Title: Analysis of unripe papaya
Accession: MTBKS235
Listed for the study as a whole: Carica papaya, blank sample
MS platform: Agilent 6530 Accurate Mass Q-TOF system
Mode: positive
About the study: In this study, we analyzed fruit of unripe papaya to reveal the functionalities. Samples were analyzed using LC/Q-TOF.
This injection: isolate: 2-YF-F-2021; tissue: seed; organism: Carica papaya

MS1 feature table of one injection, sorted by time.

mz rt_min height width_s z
59.059 32.64 2.5e3 15 -
405.297 32.65 1.3e3 30 -
337.212 32.65 1.2e3 6 -
441.322 32.68 2.0e3 9 2
441.329 32.69 1.8e3 4 -
172.098 32.69 1.9e3 5 -
321.165 32.74 2.3e3 7 -
228.195 32.74 2.3e3 8 -
228.195 32.76 2.3e3 8 -
172.095 32.76 1.8e3 16 -
230.245 32.76 1.2e3 20 -
452.319 32.77 2.3e3 15 -
270.169 32.77 1.5e3 10 -
261.239 32.77 1.3e3 6 -
158.083 32.77 1.2e3 4 -
240.132 32.78 1.4e3 6 -
130.157 32.81 1.4e3 19 -
450.354 32.81 1.3e3 19 1
172.100 32.83 1.7e3 2 -
427.309 32.84 1.3e3 9 -
301.139 32.85 1.4e3 4 -
297.240 32.86 1.3e3 14 -
172.097 32.89 2.1e3 5 -
449.327 32.90 1.2e3 23 -
401.377 32.91 1.4e3 5 -
360.359 32.92 3.4e3 6 1
556.455 32.92 1.2e3 2 -
475.299 32.93 1.6e3 3 -
361.361 32.93 1.2e3 5 -
492.324 32.94 1.7e3 6 -
556.448 32.95 1.3e3 12 -
270.168 32.95 1.4e3 8 -
380.331 32.96 1.2e3 8 -
475.304 32.97 1.4e3 3 -
441.309 32.97 1.2e3 2 -
270.169 32.98 1.4e3 5 -
240.129 32.98 1.3e3 4 -
459.320 32.98 1.2e3 1 -
284.328 32.99 1.2e3 11 -
722.339 33.00 2.1e3 5 2
